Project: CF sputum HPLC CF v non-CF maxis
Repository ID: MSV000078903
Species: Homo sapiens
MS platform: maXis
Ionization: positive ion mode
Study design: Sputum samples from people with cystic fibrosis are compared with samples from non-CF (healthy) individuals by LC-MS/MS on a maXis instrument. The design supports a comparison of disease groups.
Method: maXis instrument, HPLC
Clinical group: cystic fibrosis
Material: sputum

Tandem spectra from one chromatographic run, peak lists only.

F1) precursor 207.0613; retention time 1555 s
50.9607, 7 | 102.0337, 7 | 102.9693, 7 | 117.0693, 9 | 120.0436, 8 | 128.0468, 7
129.0457, 7 | 129.8759, 7 | 130.0418, 7 | 132.0647, 9 | 134.0506, 8 | 136.0399, 7
151.0457, 7 | 152.0509, 50 | 153.0472, 11 | 155.9820, 8 | 170.0614, 23 | 171.0554, 10
178.9007, 7 | 179.0601, 100 | 180.0587, 14 | 181.0707, 7

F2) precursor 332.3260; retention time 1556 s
85.9039, 2 | 102.0925, 2 | 118.0870, 10 | 122.0804, 4 | 123.0442, 2 | 129.9575, 2
131.0886, 3 | 135.1183, 2 | 207.0752, 2 | 243.2475, 2 | 252.2641, 4 | 265.0969, 2
270.2840, 2 | 283.2808, 3 | 284.2944, 100 | 285.2985, 11 | 286.2993, 5 | 314.3048, 5

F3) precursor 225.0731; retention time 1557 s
116.9730, 2 | 153.0449, 5 | 170.0604, 4 | 171.0531, 4 | 179.0602, 100 | 180.0637, 16
197.0703, 6 | 207.0557, 14 | 208.0562, 4 | 225.0696, 2

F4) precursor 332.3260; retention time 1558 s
88.0760, 4 | 109.1021, 4 | 118.0850, 16 | 122.0818, 10 | 129.0683, 4 | 132.0441, 4
149.0585, 7 | 186.8801, 4 | 240.2676, 4 | 252.2704, 6 | 255.3096, 6 | 264.2721, 8
269.2421, 6 | 282.2867, 4 | 282.3134, 5 | 284.2939, 100 | 285.3008, 30 | 286.3078, 9
297.2987, 5 | 313.2941, 4 | 314.3037, 6 | 315.2961, 5

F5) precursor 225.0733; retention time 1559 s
93.1158, 3 | 98.9612, 4 | 116.9738, 5 | 121.0083, 3 | 125.0836, 3 | 127.9796, 3
128.0471, 3 | 138.9726, 3 | 149.0196, 4 | 152.0509, 6 | 153.0469, 3 | 171.0534, 7
178.9963, 3 | 179.0603, 100 | 180.0625, 19 | 181.0693, 3 | 197.0712, 12 | 197.9319, 3
198.0759, 3 | 207.0294, 3 | 207.0545, 21 | 208.0003, 3

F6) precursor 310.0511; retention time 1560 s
96.0430, 4 | 109.1042, 5 | 135.9053, 5 | 137.9993, 4 | 169.0744, 4 | 177.8863, 4
184.0562, 5 | 189.9803, 5 | 203.0354, 4 | 210.9265, 4 | 230.0506, 5 | 231.0556, 100
232.0594, 23 | 233.0527, 39 | 234.0564, 8 | 247.0547, 9 | 252.1080, 5 | 263.0463, 12
264.0415, 7 | 265.0392, 4

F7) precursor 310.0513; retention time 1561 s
115.9662, 8 | 117.0608, 5 | 168.0634, 9 | 168.8738, 7 | 177.0308, 10 | 180.8952, 7
205.0773, 9 | 210.2197, 7 | 230.0501, 9 | 231.0561, 100 | 232.0581, 14 | 233.0511, 19
247.0490, 6 | 263.0428, 23 | 264.0545, 9 | 265.0467, 7 | 283.2126, 7 | 307.3054, 7

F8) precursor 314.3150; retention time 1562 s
100.0751, 17 | 102.0915, 7 | 105.0352, 7 | 106.0878, 12 | 119.0870, 6 | 149.0559, 8
150.0649, 7 | 153.0066, 7 | 164.0745, 7 | 191.0092, 6 | 200.0183, 7 | 233.0503, 17
255.2872, 6 | 265.0417, 8 | 270.2783, 8 | 296.2946, 100 | 296.3429, 7 | 296.9558, 7
297.2977, 37 | 298.3060, 10 | 312.0397, 9 | 314.3118, 9

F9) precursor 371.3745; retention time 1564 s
121.1023, 5 | 125.0347, 5 | 129.0908, 5 | 131.0908, 4 | 133.0947, 4 | 134.1035, 4
148.1254, 6 | 149.0220, 4 | 161.1284, 10 | 164.9007, 5 | 189.1728, 4 | 200.0690, 4
255.0904, 4 | 255.2905, 4 | 266.2533, 7 | 269.0509, 4 | 270.2844, 9 | 282.2782, 100
283.2822, 33 | 284.2912, 3 | 296.2883, 5 | 296.3122, 4

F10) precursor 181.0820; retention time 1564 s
102.0494, 38 | 132.0806, 34 | 141.0450, 43 | 141.9508, 41 | 153.0596, 25 | 154.0668, 61
155.0606, 45 | 157.8447, 34 | 166.0516, 34 | 179.0595, 100

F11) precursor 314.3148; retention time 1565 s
80.0053, 4 | 99.0808, 4 | 100.0763, 56 | 102.0916, 5 | 104.0859, 4 | 106.0873, 5
116.1033, 5 | 118.0882, 9 | 149.0601, 7 | 156.9941, 5 | 158.8880, 5 | 206.0465, 4
232.0463, 5 | 254.2831, 6 | 255.2365, 5 | 266.2896, 10 | 268.2585, 4 | 268.3058, 4
296.1993, 6 | 296.2938, 100 | 297.2964, 26 | 298.3002, 8

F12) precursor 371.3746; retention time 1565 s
129.0928, 17 | 130.0957, 5 | 133.0649, 5 | 135.0838, 5 | 159.0861, 5 | 169.0987, 5
184.8878, 5 | 201.1418, 5 | 211.2009, 5 | 220.9524, 5 | 224.1139, 8 | 235.1822, 5
270.2767, 5 | 277.0336, 5 | 281.2471, 9 | 282.2794, 100 | 283.2815, 25 | 296.2997, 10
298.3039, 5 | 309.2987, 5 | 368.2067, 5

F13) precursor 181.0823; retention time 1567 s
91.0543, 44 | 96.9374, 44 | 103.0379, 47 | 117.9723, 42 | 124.0584, 60 | 129.0387, 42
153.0571, 44 | 154.0669, 100 | 170.0580, 47 | 179.0624, 82

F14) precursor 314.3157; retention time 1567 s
54.0080, 5 | 86.0587, 4 | 95.0868, 6 | 100.0747, 36 | 105.0740, 4 | 107.0889, 4
113.8776, 3 | 118.0861, 11 | 141.0899, 4 | 142.1309, 4 | 155.9894, 5 | 166.0259, 4
209.8941, 4 | 213.0947, 4 | 246.1116, 4 | 268.3034, 5 | 273.1591, 4 | 282.2699, 4
292.0362, 4 | 296.2948, 100 | 297.2948, 25 | 298.2989, 10

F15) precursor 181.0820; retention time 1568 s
47.0315, 25 | 96.9414, 27 | 104.0487, 33 | 127.0535, 29 | 129.0452, 27 | 129.0705, 28
130.0458, 27 | 131.9527, 28 | 139.0171, 37 | 154.0641, 100 | 155.0587, 57 | 179.0578, 25

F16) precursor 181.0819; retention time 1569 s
93.9638, 43 | 97.9481, 45 | 105.0740, 43 | 117.0585, 43 | 121.9944, 43 | 127.0520, 82
128.0673, 52 | 129.0401, 39 | 142.0503, 43 | 153.0570, 48 | 154.0660, 100 | 155.0616, 86
170.0592, 52 | 179.0571, 84

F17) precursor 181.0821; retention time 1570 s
58.9326, 39 | 101.0357, 31 | 123.8991, 48 | 128.0471, 36 | 129.0705, 36 | 138.0904, 41
154.0629, 100 | 155.0633, 75 | 179.0612, 36

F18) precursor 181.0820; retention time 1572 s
92.0618, 35 | 102.0354, 69 | 105.0643, 38 | 121.0433, 42 | 128.0517, 40 | 129.0506, 45
146.0591, 35 | 152.0271, 51 | 153.0450, 29 | 154.0665, 100 | 155.0621, 62 | 179.0661, 56

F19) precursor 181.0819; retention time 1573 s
54.0840, 40 | 81.0544, 38 | 100.1165, 34 | 120.0479, 34 | 123.9920, 45 | 127.0562, 31
128.0494, 72 | 129.0457, 33 | 130.0414, 33 | 130.0617, 40 | 134.0253, 41 | 140.0528, 36
142.0503, 34 | 153.0633, 33 | 154.0660, 100 | 155.0609, 33 | 170.0618, 34 | 179.0629, 33

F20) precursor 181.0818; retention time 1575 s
92.0656, 39 | 93.0659, 37 | 96.9394, 37 | 99.1006, 37 | 104.0494, 33 | 109.0689, 44
115.0496, 35 | 127.0542, 23 | 128.0561, 33 | 129.0430, 28 | 130.0407, 81 | 131.0430, 44
136.0792, 33 | 140.0033, 42 | 153.0583, 30 | 154.0623, 100 | 155.0685, 54 | 179.0592, 100

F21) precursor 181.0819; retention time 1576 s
104.1062, 51 | 106.9655, 68 | 113.9709, 70 | 115.0496, 68 | 124.9058, 70 | 126.9604, 49
129.0434, 62 | 137.0341, 62 | 142.0574, 68 | 150.0942, 51 | 151.0994, 68 | 153.0551, 41
154.0642, 100 | 155.0638, 81 | 179.0575, 81

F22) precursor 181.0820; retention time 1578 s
47.9935, 36 | 100.9338, 36 | 102.0344, 33 | 103.0560, 37 | 108.0518, 27 | 108.9609, 31
126.0437, 27 | 126.9314, 30 | 126.9740, 39 | 127.0591, 39 | 128.0587, 24 | 129.0185, 29
129.0498, 19 | 130.0435, 30 | 145.0643, 56 | 147.0578, 27 | 152.0491, 29 | 153.0587, 20
154.0647, 100 | 155.0645, 29 | 179.0582, 51 | 179.0799, 33

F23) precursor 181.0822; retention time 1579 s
114.9450, 62 | 115.0559, 76 | 127.0533, 59 | 129.0433, 100 | 130.0616, 65 | 133.1061, 76
138.9139, 62 | 140.0506, 47 | 142.0550, 68 | 145.0623, 50 | 153.0606, 62 | 154.0655, 97
155.0571, 59 | 155.0761, 56 | 179.0571, 94

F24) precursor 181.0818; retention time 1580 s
97.9697, 29 | 115.0559, 30 | 125.8964, 25 | 129.0430, 68 | 130.0491, 50 | 136.9083, 25
146.0637, 33 | 147.0553, 26 | 153.0557, 32 | 154.0641, 100 | 155.0659, 33 | 179.0585, 42

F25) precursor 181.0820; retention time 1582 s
48.9360, 43 | 76.0942, 40 | 95.9729, 43 | 97.9764, 53 | 127.0560, 30 | 130.0403, 38
135.9703, 57 | 145.0662, 49 | 154.0652, 100 | 155.0605, 77 | 156.9518, 43 | 166.0695, 60
179.0588, 100

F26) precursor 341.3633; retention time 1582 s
91.0536, 7 | 95.0868, 8 | 105.0360, 6 | 109.1022, 5 | 110.1096, 6 | 117.0715, 5
130.0957, 5 | 147.1158, 5 | 151.0579, 6 | 163.0741, 6 | 179.1135, 6 | 194.1906, 6
199.1449, 7 | 210.2226, 6 | 213.2395, 5 | 222.0295, 5 | 223.1567, 5 | 240.2283, 10
296.2947, 100 | 296.3410, 7 | 297.2976, 35 | 299.1182, 5

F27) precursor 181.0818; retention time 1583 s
93.0718, 24 | 102.0309, 18 | 108.9507, 26 | 120.0436, 24 | 126.0416, 22 | 130.0404, 45
131.0386, 21 | 142.0599, 26 | 145.0647, 27 | 152.0541, 27 | 153.0512, 28 | 154.0633, 100
155.0584, 64 | 179.0596, 48

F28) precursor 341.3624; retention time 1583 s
92.8916, 6 | 106.0905, 6 | 119.0893, 6 | 123.1180, 5 | 137.1377, 7 | 213.2455, 6
240.2344, 5 | 268.1778, 5 | 296.2952, 100 | 297.2977, 26 | 298.3004, 4 | 324.3446, 5

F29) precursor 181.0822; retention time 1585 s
102.0303, 15 | 122.1086, 19 | 127.0555, 20 | 128.9598, 19 | 129.0408, 46 | 130.0458, 29
146.0686, 32 | 149.0778, 25 | 152.0457, 37 | 153.0608, 22 | 154.0663, 100 | 155.0585, 56
164.8266, 20 | 166.0515, 22 | 171.0481, 20 | 179.0617, 42

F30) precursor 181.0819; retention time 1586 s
97.9717, 24 | 102.0323, 24 | 104.0493, 23 | 105.0739, 23 | 107.0477, 27 | 115.9255, 30
125.0480, 26 | 129.0468, 47 | 130.0382, 38 | 140.0576, 28 | 145.0621, 33 | 154.0632, 100
155.0652, 58 | 179.0639, 44

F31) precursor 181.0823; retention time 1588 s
95.0500, 22 | 96.9374, 26 | 97.9721, 21 | 99.0966, 22 | 120.0435, 23 | 125.9634, 24
129.0439, 34 | 129.0643, 21 | 130.0414, 21 | 153.0574, 28 | 154.0647, 59 | 155.0612, 100
171.0588, 24 | 179.0622, 49

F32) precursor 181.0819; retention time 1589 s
91.0511, 14 | 102.0327, 36 | 127.0550, 27 | 128.0449, 14 | 129.0435, 23 | 130.0421, 12
146.0552, 18 | 153.0547, 12 | 154.0652, 100 | 154.1351, 16 | 155.0594, 41 | 179.0602, 49

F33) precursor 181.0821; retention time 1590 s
78.0102, 12 | 80.9542, 14 | 101.9790, 10 | 102.0353, 21 | 103.0569, 10 | 115.0559, 24
119.0479, 11 | 127.0549, 23 | 129.0458, 31 | 130.0424, 12 | 130.0639, 14 | 132.1422, 11
135.1022, 12 | 142.0526, 11 | 145.0683, 21 | 153.0528, 35 | 154.0641, 100 | 155.0620, 32
156.0713, 12 | 162.1347, 11 | 177.0043, 10 | 179.0614, 19

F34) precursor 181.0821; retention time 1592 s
102.0329, 46 | 102.1096, 11 | 105.0332, 11 | 122.0625, 13 | 126.0438, 13 | 128.0486, 16
129.0486, 12 | 130.0383, 28 | 131.0430, 10 | 134.9613, 13 | 140.0484, 13 | 142.0527, 11
144.8745, 15 | 145.0686, 12 | 146.0614, 11 | 153.0547, 16 | 154.0640, 100 | 155.0611, 36
155.8752, 10 | 158.1321, 11 | 170.0566, 11 | 179.0601, 41

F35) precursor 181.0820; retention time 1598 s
98.9621, 23 | 102.0369, 22 | 127.0547, 20 | 128.0464, 37 | 129.0592, 23 | 130.0387, 17
146.0639, 21 | 152.0491, 27 | 154.0647, 100 | 155.0574, 55 | 159.0083, 23 | 160.1788, 21
171.0558, 20 | 179.0604, 72

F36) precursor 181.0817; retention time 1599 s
83.0624, 80 | 93.0487, 70 | 105.0536, 63 | 109.1457, 80 | 127.0524, 100 | 128.0605, 63
143.9713, 73 | 146.0637, 80 | 154.0645, 60 | 155.0601, 57 | 155.9099, 67 | 166.0643, 67
178.0745, 63 | 179.0618, 63

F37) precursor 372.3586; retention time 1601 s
96.9081, 6 | 102.0923, 5 | 103.0964, 6 | 110.9435, 5 | 129.0913, 100 | 130.0925, 12
137.1225, 6 | 146.0614, 5 | 161.1288, 5 | 169.0754, 5 | 196.1681, 6 | 239.2341, 11
248.9926, 5 | 270.2792, 90 | 270.9587, 6 | 271.2825, 19 | 272.8569, 6 | 280.1562, 5
282.2944, 5 | 289.2874, 5 | 326.3023, 6 | 327.2367, 6

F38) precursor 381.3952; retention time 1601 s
56.9517, 6 | 95.0868, 6 | 109.0990, 5 | 123.1191, 5 | 135.1208, 10 | 138.8507, 5
154.1302, 5 | 165.0692, 6 | 179.1001, 6 | 195.1753, 5 | 196.1681, 5 | 196.9513, 5
205.2026, 5 | 260.0359, 5 | 263.2582, 5 | 265.2477, 5 | 283.9358, 5 | 296.9457, 5
322.3092, 100 | 323.3140, 35 | 324.3137, 9 | 365.2219, 5

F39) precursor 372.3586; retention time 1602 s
66.9457, 4 | 78.9137, 5 | 90.9758, 4 | 91.0540, 5 | 95.0888, 5 | 102.0924, 3
106.9305, 4 | 129.0909, 100 | 130.0953, 11 | 131.0931, 4 | 135.1151, 3 | 211.0045, 4
270.2776, 92 | 271.2812, 13 | 272.2842, 8 | 282.3168, 4 | 287.2689, 4 | 288.3047, 3
312.3131, 4 | 330.2033, 4 | 350.3609, 4

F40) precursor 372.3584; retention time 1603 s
102.0939, 14 | 110.1032, 4 | 120.9273, 5 | 129.0916, 100 | 130.0946, 16 | 130.1116, 4
134.0874, 3 | 155.9868, 5 | 165.0973, 4 | 185.0906, 4 | 190.1173, 4 | 221.0410, 4
235.0907, 4 | 240.2411, 4 | 266.2796, 6 | 270.2119, 4 | 270.2792, 76 | 271.2832, 22
272.2852, 11 | 286.2721, 4 | 288.2919, 6 | 355.2826, 4

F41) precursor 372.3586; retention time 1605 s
81.0024, 7 | 102.0918, 10 | 103.0358, 7 | 109.9176, 5 | 111.1173, 5 | 129.0908, 98
130.0925, 12 | 159.0734, 5 | 166.0335, 6 | 193.1031, 6 | 197.8982, 6 | 234.1344, 6
239.1562, 5 | 239.2348, 5 | 242.0271, 5 | 243.7809, 5 | 270.1018, 5 | 270.2782, 100
271.2802, 25 | 282.2864, 8 | 357.2075, 5 | 370.3459, 5

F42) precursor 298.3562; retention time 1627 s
97.0001, 12 | 120.0370, 13 | 123.0816, 14 | 133.0671, 11 | 156.1722, 44 | 158.1900, 100
159.1928, 14 | 161.9221, 19 | 184.2115, 14 | 185.9192, 12 | 186.2221, 79 | 187.2281, 12
194.8837, 15 | 240.9151, 12 | 282.3102, 10

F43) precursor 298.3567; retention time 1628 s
75.9052, 15 | 94.0640, 13 | 129.0886, 11 | 142.9640, 16 | 158.1902, 93 | 159.1919, 11
168.1512, 10 | 184.2064, 9 | 186.2224, 100 | 187.2270, 35 | 211.9470, 12 | 214.2543, 14
253.8979, 11 | 255.1094, 11 | 283.2595, 14

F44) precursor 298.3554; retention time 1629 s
101.8907, 5 | 114.1280, 5 | 131.0043, 6 | 156.1718, 8 | 157.1760, 5 | 158.1905, 84
159.1945, 9 | 168.1769, 5 | 175.0234, 6 | 179.9978, 5 | 182.0870, 5 | 184.2028, 23
186.2217, 100 | 187.2244, 17 | 214.1465, 6 | 237.0548, 5 | 282.3132, 5 | 296.1239, 5

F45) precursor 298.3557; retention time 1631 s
63.0780, 6 | 65.9522, 5 | 95.8716, 4 | 111.0796, 7 | 117.8751, 4 | 123.0838, 5
132.0988, 4 | 156.1747, 17 | 158.1906, 100 | 159.1924, 15 | 175.1129, 5 | 177.0122, 4
177.0916, 4 | 184.2043, 7 | 186.2212, 96 | 187.2264, 20 | 189.9857, 5 | 212.1003, 4
229.0065, 5 | 252.0827, 5 | 265.7154, 6 | 288.7904, 4

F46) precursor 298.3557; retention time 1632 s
155.0893, 8 | 156.1758, 8 | 157.1801, 7 | 158.1883, 100 | 159.1939, 7 | 169.8932, 7
184.2043, 7 | 186.1578, 9 | 186.2210, 99 | 186.9507, 7 | 187.2211, 15 | 187.9987, 8
188.7928, 8 | 265.0190, 7 | 282.3132, 8 | 284.7369, 9

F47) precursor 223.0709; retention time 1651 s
98.9641, 6 | 100.9598, 8 | 121.9966, 7 | 126.9727, 7 | 133.0116, 10 | 151.0238, 19
169.0318, 12 | 176.9779, 12 | 186.0657, 7 | 189.0279, 11 | 191.0016, 64 | 192.0024, 11
192.9972, 11 | 197.9683, 7 | 198.9934, 7 | 205.0745, 8 | 207.0328, 29 | 208.0303, 12
209.0117, 100 | 210.0111, 16 | 211.0089, 26 | 214.9849, 10

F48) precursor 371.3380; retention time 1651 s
93.0676, 3 | 106.0872, 3 | 109.1017, 8 | 111.0818, 3 | 111.1174, 3 | 123.1217, 3
124.1205, 3 | 147.1155, 3 | 187.0079, 4 | 211.2060, 9 | 212.2088, 5 | 243.2599, 3
254.2433, 3 | 255.0269, 3 | 268.2629, 100 | 269.2658, 18 | 283.2617, 56 | 284.2628, 15
286.0436, 3 | 310.3135, 7 | 325.3298, 3 | 369.3827, 4

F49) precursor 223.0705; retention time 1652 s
115.9448, 6 | 116.9682, 8 | 118.9975, 8 | 132.0943, 6 | 142.0668, 6 | 151.0261, 19
152.0564, 6 | 156.9916, 6 | 166.9442, 7 | 169.0318, 10 | 175.9769, 6 | 177.9934, 6
178.9679, 12 | 189.0233, 14 | 191.0010, 77 | 191.9986, 20 | 192.9966, 11 | 196.9720, 16
207.0325, 32 | 208.0344, 7 | 209.0107, 100 | 210.0119, 29

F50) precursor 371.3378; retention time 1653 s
78.0032, 3 | 95.0858, 2 | 104.9680, 2 | 109.1021, 4 | 111.1152, 2 | 123.1147, 4
139.1132, 3 | 149.0608, 2 | 149.1288, 2 | 158.9607, 2 | 171.0718, 3 | 176.8483, 3
211.2017, 5 | 266.2406, 2 | 267.7805, 2 | 268.2626, 100 | 269.2677, 20 | 270.2703, 4
270.3143, 3 | 283.2636, 40 | 284.2643, 10 | 310.3088, 4

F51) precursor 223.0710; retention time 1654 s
96.9335, 6 | 118.9935, 15 | 133.0160, 8 | 135.8868, 6 | 138.0120, 7 | 151.0232, 7
160.9507, 7 | 169.0496, 6 | 170.0281, 7 | 177.0943, 6 | 178.9644, 7 | 189.0226, 9
191.0004, 84 | 192.0041, 11 | 193.9911, 6 | 194.9939, 7 | 195.0864, 7 | 196.9787, 6
207.0322, 29 | 209.0121, 100 | 210.0162, 20 | 211.0115, 13

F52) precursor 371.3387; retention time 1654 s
96.0870, 2 | 133.1062, 3 | 211.2079, 4 | 212.2046, 2 | 244.0853, 2 | 268.2627, 100
269.2660, 12 | 270.2696, 3 | 283.2624, 35 | 284.2624, 6 | 310.3094, 3 | 329.1924, 2

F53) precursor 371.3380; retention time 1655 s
109.0999, 2 | 211.2069, 6 | 268.2632, 100 | 269.2671, 14 | 270.2699, 3 | 283.2629, 35
284.2684, 5 | 285.2774, 2 | 310.3080, 3

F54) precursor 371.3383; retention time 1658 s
95.0856, 2 | 111.1173, 3 | 123.1174, 2 | 137.1292, 2 | 211.2033, 7 | 268.2631, 100
269.2665, 20 | 270.2671, 3 | 283.2635, 51 | 284.2654, 7 | 310.3047, 4

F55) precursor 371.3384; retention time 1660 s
95.0853, 3 | 211.2040, 8 | 268.2636, 100 | 269.2666, 16 | 270.2707, 3 | 283.2632, 29
284.2650, 8

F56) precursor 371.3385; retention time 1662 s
109.1011, 2 | 211.2072, 5 | 268.2632, 100 | 269.2670, 15 | 283.2631, 31 | 284.2663, 6

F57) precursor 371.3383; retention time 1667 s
211.2053, 4 | 268.2634, 100 | 269.2656, 16 | 283.2628, 50 | 284.2658, 8

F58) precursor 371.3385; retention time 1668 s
109.1019, 2 | 211.2055, 5 | 268.2637, 100 | 269.2669, 18 | 270.2679, 3 | 283.2630, 48
284.2658, 9

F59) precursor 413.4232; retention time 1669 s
109.1000, 3 | 118.9135, 3 | 119.0839, 10 | 143.0853, 3 | 149.0581, 3 | 163.0753, 3
178.1196, 3 | 181.2135, 4 | 198.1081, 4 | 219.1727, 3 | 226.2590, 3 | 267.1217, 5
270.2817, 4 | 297.2752, 3 | 324.1832, 3 | 324.3252, 100 | 325.3311, 26 | 326.3362, 5
349.7693, 3 | 362.1167, 3 | 373.1636, 3 | 411.2537, 4

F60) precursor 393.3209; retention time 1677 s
119.0653, 7 | 126.0526, 67 | 137.9712, 7 | 149.0220, 8 | 156.8745, 8 | 175.1208, 7
184.0696, 8 | 192.1369, 8 | 203.1090, 8 | 210.0928, 8 | 268.2633, 74 | 269.2667, 47
270.2739, 14 | 270.9881, 7 | 290.2447, 35 | 291.2456, 12 | 313.2411, 8 | 328.9291, 9
335.1638, 7 | 335.3049, 100 | 335.7027, 7 | 336.3068, 24

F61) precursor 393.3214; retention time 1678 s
108.0415, 6 | 123.0663, 6 | 125.0702, 5 | 126.0103, 6 | 126.0526, 64 | 127.0591, 7
136.0756, 14 | 149.0227, 8 | 156.0738, 5 | 200.9952, 5 | 212.2162, 6 | 214.1466, 5
248.1932, 5 | 268.2641, 100 | 269.2675, 20 | 290.2444, 56 | 291.2502, 16 | 293.1754, 5
320.2661, 6 | 321.2047, 5 | 335.3015, 81 | 336.3057, 23

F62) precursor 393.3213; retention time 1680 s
65.9942, 6 | 84.9080, 6 | 95.0577, 5 | 95.0887, 5 | 122.0537, 5 | 126.0517, 54
150.0899, 5 | 179.0362, 5 | 206.1530, 5 | 237.0824, 6 | 254.2845, 5 | 256.0629, 5
259.1631, 5 | 263.2227, 5 | 268.2624, 100 | 269.2664, 30 | 270.2654, 9 | 282.2699, 5
290.2469, 58 | 291.2364, 7 | 335.3027, 83 | 336.3080, 18

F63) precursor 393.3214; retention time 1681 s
121.0980, 6 | 126.0540, 48 | 136.0751, 6 | 149.0536, 6 | 163.1159, 6 | 164.1051, 5
184.0693, 6 | 198.0326, 5 | 263.2195, 6 | 267.1217, 9 | 268.2638, 76 | 268.3177, 6
269.2633, 30 | 290.2436, 34 | 291.2541, 6 | 292.8113, 6 | 322.3495, 6 | 334.9419, 6
335.3010, 100 | 336.3055, 13 | 337.3081, 6 | 391.2947, 6
